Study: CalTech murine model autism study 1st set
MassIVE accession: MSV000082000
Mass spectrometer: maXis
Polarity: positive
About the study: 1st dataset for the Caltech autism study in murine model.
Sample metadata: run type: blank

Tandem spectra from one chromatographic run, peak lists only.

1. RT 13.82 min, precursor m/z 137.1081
79.0226 : 17%
94.0647 : 5%
120.0611 : 5%
137.1068 : 100%

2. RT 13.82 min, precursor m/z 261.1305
91.9787 : 5%
107.9652 : 8%
142.0651 : 9%
155.0833 : 5%
164.9669 : 9%
176.0750 : 4%
179.0792 : 5%
218.1649 : 8%
218.9570 : 4%
220.1420 : 5%
227.0558 : 4%
242.1216 : 7%
245.1502 : 9%
261.1317 : 100%

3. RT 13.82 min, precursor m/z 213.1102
97.0984 : 11%
129.0479 : 12%
129.0892 : 9%
163.0699 : 6%
194.0849 : 14%
195.1105 : 10%
213.1140 : 100%

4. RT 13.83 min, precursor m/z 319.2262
188.9991 : 7%
195.0409 : 6%
202.8752 : 9%
213.1049 : 5%
230.0443 : 10%
234.1234 : 6%
242.2684 : 4%
277.1181 : 9%
300.2896 : 6%
303.1780 : 7%
317.2140 : 12%
319.2267 : 100%

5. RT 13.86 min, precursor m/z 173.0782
128.0792 : 7%
130.0633 : 8%
133.9852 : 6%
150.9744 : 5%
173.0788 : 100%

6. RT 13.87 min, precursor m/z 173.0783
130.0600 : 31%
131.0605 : 9%
163.9902 : 4%
173.0795 : 100%

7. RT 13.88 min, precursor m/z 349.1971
169.0859 : 6%
173.0910 : 12%
212.9915 : 5%
235.0888 : 5%
239.0929 : 6%
263.1555 : 5%
329.1725 : 7%
347.0815 : 8%
347.1202 : 7%
347.1833 : 22%
347.2514 : 5%
349.1967 : 100%

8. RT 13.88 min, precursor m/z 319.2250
147.0132 : 12%
169.2027 : 8%
215.0599 : 10%
229.0970 : 10%
239.2417 : 4%
242.2661 : 8%
245.1186 : 7%
269.0423 : 9%
273.1010 : 13%
275.2267 : 10%
278.1325 : 9%
303.2236 : 7%
317.1702 : 7%
317.2047 : 6%
319.2255 : 100%

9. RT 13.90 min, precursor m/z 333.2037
91.0530 : 11%
94.0667 : 5%
119.0733 : 4%
148.0834 : 5%
158.9603 : 3%
165.0444 : 3%
179.0671 : 9%
203.8861 : 7%
211.0509 : 4%
219.0911 : 6%
232.1288 : 4%
236.0522 : 4%
240.2597 : 9%
240.2827 : 12%
240.7685 : 7%
241.2723 : 4%
258.1132 : 6%
267.0568 : 5%
297.1990 : 7%
331.2151 : 16%
331.3167 : 4%
333.2041 : 100%

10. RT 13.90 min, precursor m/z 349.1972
181.0925 : 4%
185.0387 : 4%
242.2843 : 3%
256.2795 : 12%
265.0387 : 6%
291.1608 : 12%
331.1964 : 11%
333.1341 : 4%
346.9986 : 8%
347.1863 : 20%
347.2218 : 5%
349.1946 : 100%

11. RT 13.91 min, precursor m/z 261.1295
148.0749 : 9%
152.1030 : 9%
177.0848 : 8%
192.0724 : 6%
198.9431 : 4%
206.1150 : 6%
210.8816 : 8%
219.1076 : 7%
221.1093 : 7%
233.9030 : 14%
245.0573 : 4%
245.1587 : 7%
261.1308 : 100%

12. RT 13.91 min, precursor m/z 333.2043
91.0512 : 4%
152.9528 : 4%
195.1219 : 5%
201.0936 : 5%
207.1302 : 5%
209.1155 : 7%
211.0493 : 3%
240.2671 : 17%
243.2666 : 3%
277.8619 : 6%
291.1204 : 6%
295.1844 : 5%
304.0982 : 5%
314.0692 : 7%
331.1703 : 11%
333.2035 : 100%

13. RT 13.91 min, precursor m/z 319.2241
80.9456 : 5%
141.0502 : 3%
151.0802 : 6%
169.1976 : 5%
182.0681 : 5%
184.8813 : 5%
190.1096 : 4%
195.8988 : 3%
201.1091 : 5%
212.1008 : 3%
252.8809 : 5%
259.0959 : 5%
262.1280 : 3%
277.2207 : 4%
317.1157 : 5%
317.1708 : 4%
319.2237 : 100%

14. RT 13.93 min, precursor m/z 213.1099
130.0887 : 11%
136.0654 : 7%
145.0347 : 3%
145.0773 : 4%
156.1121 : 6%
174.2076 : 3%
198.1005 : 3%
206.9229 : 9%
206.9935 : 3%
213.1112 : 100%

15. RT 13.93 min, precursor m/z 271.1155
90.9756 : 13%
146.9107 : 6%
149.1160 : 8%
158.1534 : 7%
158.1860 : 10%
189.1082 : 8%
216.0968 : 7%
217.0296 : 15%
228.1080 : 16%
230.1376 : 10%
271.1141 : 100%

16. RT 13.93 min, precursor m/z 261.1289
149.0595 : 8%
163.1136 : 6%
175.1232 : 8%
177.9809 : 9%
178.9462 : 8%
184.0411 : 7%
189.0871 : 7%
189.9860 : 11%
194.0071 : 12%
198.9551 : 6%
201.1765 : 11%
205.1273 : 7%
206.1131 : 13%
233.8978 : 7%
237.9925 : 6%
245.1560 : 8%
261.1328 : 100%

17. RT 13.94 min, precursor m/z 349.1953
167.0602 : 5%
187.1458 : 8%
193.1186 : 5%
207.0994 : 6%
219.1324 : 4%
223.9768 : 4%
225.1169 : 8%
235.0965 : 11%
287.0687 : 5%
291.1082 : 7%
306.9229 : 6%
308.9754 : 10%
309.0861 : 3%
325.1109 : 4%
331.1633 : 4%
347.1878 : 44%
349.1986 : 100%

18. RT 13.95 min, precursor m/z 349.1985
128.0527 : 15%
171.0743 : 21%
207.1042 : 39%
221.1240 : 32%
225.1058 : 32%
227.2030 : 36%
241.0989 : 21%
267.0597 : 20%
269.0628 : 22%
274.0237 : 31%
283.0388 : 18%
299.7279 : 30%
307.2158 : 39%
308.9418 : 20%
332.1824 : 35%
347.1739 : 100%
347.2523 : 51%
347.2994 : 28%

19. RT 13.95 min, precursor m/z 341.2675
101.0710 : 12%
111.1140 : 16%
171.8784 : 12%
193.0869 : 13%
200.1979 : 12%
227.1195 : 7%
232.1351 : 6%
235.0203 : 9%
243.1789 : 9%
297.0321 : 11%
299.1316 : 7%
301.0070 : 8%
301.1343 : 8%
303.2005 : 7%
325.1725 : 12%
325.2536 : 10%
339.1915 : 8%
339.2565 : 14%
341.2675 : 100%

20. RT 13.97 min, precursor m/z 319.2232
90.9771 : 9%
231.0967 : 4%
233.0640 : 8%
261.1121 : 7%
271.1934 : 7%
279.1572 : 6%
317.1237 : 5%
319.2271 : 100%

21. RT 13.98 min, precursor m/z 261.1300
123.0419 : 9%
131.0829 : 8%
133.0615 : 9%
152.9463 : 7%
154.9720 : 10%
161.0945 : 11%
162.0873 : 9%
180.8652 : 12%
189.0970 : 16%
199.0563 : 8%
205.1159 : 10%
216.0641 : 11%
217.1500 : 13%
220.1072 : 14%
221.1551 : 9%
221.9735 : 12%
244.1788 : 16%
261.1293 : 100%

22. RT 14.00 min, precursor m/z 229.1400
92.9825 : 2%
119.9745 : 2%
135.9736 : 1%
142.9841 : 1%
145.9529 : 2%
148.0835 : 1%
149.0837 : 1%
159.9755 : 2%
162.9973 : 2%
163.9620 : 3%
165.9493 : 2%
168.0711 : 5%
186.9755 : 3%
189.1132 : 2%
190.0930 : 2%
205.0024 : 2%
211.1232 : 4%
212.1152 : 2%
222.9561 : 2%
229.1399 : 100%

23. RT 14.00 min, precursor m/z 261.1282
116.0664 : 9%
132.0912 : 9%
161.1001 : 7%
164.1073 : 9%
170.1714 : 15%
170.9428 : 5%
186.0806 : 8%
186.9175 : 7%
194.1501 : 9%
194.8987 : 9%
212.0178 : 8%
218.1244 : 7%
242.0243 : 19%
252.9093 : 9%
261.1304 : 100%

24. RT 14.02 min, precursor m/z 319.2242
141.0888 : 7%
172.0830 : 5%
179.0584 : 6%
184.0997 : 11%
260.1706 : 4%
278.0658 : 7%
317.1155 : 8%
317.2059 : 25%
319.2206 : 100%

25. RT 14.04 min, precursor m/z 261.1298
90.9757 : 10%
148.0689 : 11%
177.0965 : 10%
194.0205 : 11%
194.1215 : 9%
244.1183 : 8%
245.1545 : 8%
261.1290 : 100%

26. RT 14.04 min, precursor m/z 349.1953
125.1367 : 10%
137.0551 : 4%
194.9952 : 8%
241.1094 : 9%
249.1101 : 11%
253.2844 : 7%
269.0015 : 7%
303.0329 : 11%
308.8904 : 10%
311.1855 : 7%
313.6793 : 8%
322.1779 : 7%
328.0622 : 8%
331.1829 : 4%
333.2040 : 17%
347.1280 : 9%
347.1503 : 12%
347.1802 : 32%
347.2558 : 9%
349.1978 : 100%

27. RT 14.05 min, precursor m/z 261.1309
80.9445 : 7%
90.9771 : 7%
110.0098 : 4%
123.0485 : 4%
129.1255 : 7%
135.9946 : 5%
177.1132 : 6%
178.1201 : 6%
192.8677 : 7%
193.1723 : 4%
215.0557 : 6%
219.1280 : 6%
228.8992 : 8%
238.0013 : 24%
261.1280 : 100%

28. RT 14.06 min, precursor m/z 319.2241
135.0043 : 11%
157.1393 : 9%
173.0871 : 4%
238.0140 : 6%
238.1051 : 12%
277.1417 : 5%
299.0617 : 11%
314.7407 : 9%
317.1232 : 21%
317.1703 : 13%
317.2043 : 10%
319.2234 : 100%

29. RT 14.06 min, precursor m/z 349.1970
180.0663 : 9%
236.1192 : 7%
240.9661 : 6%
291.1749 : 9%
293.1430 : 6%
306.2598 : 11%
329.1617 : 7%
331.1670 : 7%
338.7285 : 10%
347.1844 : 55%
347.2604 : 7%
347.2890 : 15%
349.1956 : 100%

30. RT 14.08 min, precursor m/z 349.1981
109.1036 : 8%
187.0122 : 5%
211.0974 : 4%
217.0589 : 5%
223.0335 : 3%
223.0944 : 8%
225.1172 : 5%
260.1631 : 6%
280.9900 : 4%
291.1567 : 3%
324.9031 : 12%
333.2925 : 4%
347.1308 : 4%
347.1783 : 28%
347.2841 : 6%
347.3481 : 8%
349.1953 : 100%

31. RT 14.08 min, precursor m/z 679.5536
79.0240 : 9%
149.0583 : 5%
164.9291 : 6%
166.1302 : 6%
171.0106 : 13%
247.0046 : 5%
292.2978 : 8%
308.1179 : 5%
310.3147 : 6%
324.3651 : 5%
380.2342 : 6%
407.3131 : 6%
431.2643 : 6%
512.6662 : 6%
639.6556 : 7%
659.4944 : 5%
660.0146 : 11%
663.5174 : 6%
664.4731 : 5%
675.9761 : 11%
676.5668 : 6%
676.8587 : 6%
676.9703 : 5%
677.2107 : 7%
677.4758 : 22%
677.5252 : 17%
677.6204 : 6%
679.5527 : 100%

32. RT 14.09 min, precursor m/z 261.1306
78.9775 : 9%
90.9710 : 10%
143.0729 : 6%
149.0665 : 9%
164.1136 : 8%
166.9846 : 7%
176.0058 : 9%
181.1067 : 11%
189.0893 : 5%
191.0831 : 9%
193.0856 : 6%
198.9573 : 25%
199.0014 : 6%
208.9136 : 9%
243.1886 : 8%
244.1270 : 9%
259.1283 : 11%
261.1306 : 100%

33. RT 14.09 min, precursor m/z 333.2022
89.0608 : 10%
91.0579 : 8%
96.0716 : 5%
114.0371 : 5%
117.0708 : 7%
165.0884 : 6%
226.0509 : 6%
228.0794 : 7%
231.1376 : 3%
240.2710 : 23%
241.2672 : 13%
244.1440 : 4%
245.0974 : 6%
275.1647 : 7%
282.7245 : 5%
307.8376 : 5%
317.1755 : 6%
317.2138 : 12%
331.1657 : 5%
331.2081 : 11%
331.3584 : 8%
333.2028 : 100%

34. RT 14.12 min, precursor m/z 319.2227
89.0636 : 5%
111.0443 : 8%
155.1452 : 7%
166.0961 : 4%
247.1353 : 5%
248.0003 : 3%
249.1379 : 6%
259.1049 : 4%
259.1578 : 4%
261.1428 : 5%
303.2867 : 3%
317.1275 : 6%
317.1798 : 4%
317.2040 : 9%
317.2419 : 5%
319.2240 : 100%

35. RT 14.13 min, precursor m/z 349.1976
99.0428 : 8%
158.9699 : 5%
248.1183 : 6%
250.8893 : 7%
264.1549 : 6%
265.3298 : 11%
291.1882 : 6%
303.1793 : 8%
331.1943 : 5%
333.2055 : 7%
347.1808 : 55%
347.2408 : 11%
349.1980 : 100%

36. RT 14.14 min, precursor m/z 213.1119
130.0888 : 21%
158.1918 : 5%
169.0748 : 5%
191.1442 : 6%
195.1305 : 6%
213.1131 : 100%

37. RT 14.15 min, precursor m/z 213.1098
109.0746 : 5%
130.0853 : 5%
173.0552 : 4%
195.0741 : 6%
195.1170 : 10%
196.0895 : 9%
213.1138 : 100%

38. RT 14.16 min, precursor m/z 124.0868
123.0517 : 1%
123.0918 : 13%
123.9638 : 10%
124.0867 : 100%

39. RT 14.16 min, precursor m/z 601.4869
75.0359 : 3%
165.9814 : 3%
178.9862 : 4%
179.0036 : 4%
180.9795 : 14%
182.9927 : 4%
194.9952 : 14%
196.9779 : 6%
197.0132 : 18%
198.0146 : 4%
198.9886 : 10%
208.0352 : 3%
210.9875 : 5%
213.0054 : 22%
214.9874 : 10%
215.0283 : 3%
216.0065 : 3%
228.9987 : 19%
229.9997 : 7%
231.9977 : 4%
232.9852 : 3%
247.0121 : 13%
248.0098 : 3%
267.0935 : 10%
281.1060 : 6%
283.0840 : 5%
297.0969 : 5%
601.4858 : 100%

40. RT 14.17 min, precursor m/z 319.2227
235.0931 : 7%
252.8762 : 12%
257.1434 : 10%
261.1085 : 9%
262.2143 : 10%
274.8637 : 8%
275.0632 : 6%
277.2278 : 12%
289.9065 : 11%
317.1187 : 10%
317.1940 : 4%
319.2242 : 100%

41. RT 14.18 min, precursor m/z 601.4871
164.9818 : 4%
178.9699 : 3%
180.9767 : 3%
182.9928 : 4%
194.9966 : 14%
196.9751 : 5%
197.0080 : 17%
198.9908 : 10%
199.9913 : 3%
210.9918 : 4%
213.0055 : 23%
214.0118 : 3%
214.9670 : 3%
214.9860 : 7%
216.0040 : 2%
229.0044 : 17%
231.0109 : 3%
232.9918 : 4%
234.9860 : 3%
247.0124 : 4%
267.0916 : 8%
281.0982 : 5%
282.1033 : 3%
283.0769 : 3%
435.2498 : 2%
598.3975 : 4%
599.5865 : 2%
601.4856 : 100%

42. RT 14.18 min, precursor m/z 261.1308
90.9748 : 12%
129.0668 : 8%
138.0641 : 8%
138.8284 : 5%
149.0583 : 9%
152.9544 : 4%
189.0651 : 6%
189.0869 : 5%
191.0282 : 4%
202.0951 : 6%
203.0736 : 5%
210.8633 : 7%
211.1024 : 7%
228.0578 : 6%
259.0557 : 3%
261.1303 : 100%

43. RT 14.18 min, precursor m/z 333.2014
83.0849 : 6%
91.0556 : 11%
174.1298 : 5%
203.0782 : 7%
240.2694 : 23%
245.0992 : 3%
252.1728 : 3%
265.1081 : 6%
266.1662 : 5%
267.8839 : 3%
293.2454 : 4%
294.0474 : 4%
302.1709 : 6%
314.0818 : 4%
330.9026 : 6%
331.1599 : 4%
331.2042 : 15%
331.2415 : 6%
333.2018 : 100%

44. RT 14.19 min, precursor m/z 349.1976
134.0942 : 4%
187.0702 : 6%
195.1629 : 11%
222.0884 : 4%
237.1074 : 3%
291.2243 : 4%
293.1781 : 5%
303.2321 : 4%
304.2688 : 7%
305.1501 : 4%
305.2150 : 4%
347.1808 : 21%
347.2570 : 11%
349.2000 : 100%

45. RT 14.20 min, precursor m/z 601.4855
164.9865 : 3%
178.9996 : 7%
179.9977 : 4%
180.9804 : 10%
181.9755 : 2%
183.0025 : 3%
194.9956 : 11%
195.9960 : 3%
197.0105 : 12%
198.0117 : 5%
198.9920 : 16%
200.9924 : 3%
210.9950 : 8%
213.0070 : 20%
214.9861 : 14%
216.9811 : 3%
229.0009 : 21%
231.0168 : 4%
232.9966 : 3%
247.0122 : 8%
263.1047 : 3%
267.0886 : 10%
268.0912 : 4%
281.1088 : 6%
284.0947 : 3%
599.1296 : 3%
599.3753 : 3%
601.4865 : 100%

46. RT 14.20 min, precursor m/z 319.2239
177.1469 : 7%
191.0213 : 9%
235.0701 : 7%
246.0405 : 9%
251.2806 : 7%
251.9812 : 9%
277.1458 : 6%
294.0637 : 6%
298.8812 : 5%
317.1670 : 15%
317.2194 : 9%
319.2264 : 100%

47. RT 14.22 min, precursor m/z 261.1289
90.9739 : 8%
111.1199 : 5%
117.9631 : 9%
147.1474 : 10%
149.0600 : 5%
170.9615 : 6%
190.0885 : 7%
190.9980 : 6%
191.1499 : 5%
202.0611 : 5%
207.0549 : 9%
221.1351 : 7%
235.1472 : 10%
238.8873 : 5%
245.1556 : 7%
252.9084 : 7%
261.1291 : 100%

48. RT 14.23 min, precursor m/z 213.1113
130.0841 : 10%
135.0922 : 10%
145.0462 : 31%
155.8994 : 12%
173.1037 : 10%
195.1291 : 23%
198.0900 : 16%
213.1105 : 100%

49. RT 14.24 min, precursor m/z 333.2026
125.1364 : 4%
181.1028 : 4%
240.2722 : 19%
252.0842 : 5%
281.9708 : 6%
291.1876 : 3%
292.1649 : 5%
297.0556 : 4%
314.0817 : 3%
314.9724 : 2%
315.0884 : 4%
316.9659 : 3%
331.1527 : 4%
331.2208 : 14%
333.2020 : 100%

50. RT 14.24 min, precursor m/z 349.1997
182.9305 : 6%
205.0865 : 3%
226.1337 : 5%
237.1087 : 5%
257.2369 : 3%
264.0902 : 5%
277.0143 : 5%
291.0777 : 4%
293.1738 : 6%
304.2596 : 4%
320.2141 : 4%
333.2001 : 7%
347.1670 : 21%
347.2482 : 5%
349.1950 : 100%

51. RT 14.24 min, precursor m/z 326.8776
90.9768 : 100%
158.9631 : 77%
182.1540 : 26%
184.0862 : 35%
186.2226 : 20%
211.8824 : 24%
225.7870 : 15%
230.8961 : 22%
261.0511 : 40%
261.8989 : 30%
263.8764 : 24%
263.9024 : 32%
275.2014 : 38%
280.9082 : 15%
281.3118 : 34%
283.2290 : 26%
284.2712 : 25%
287.1183 : 55%
293.2247 : 58%
325.1644 : 29%
325.3137 : 31%
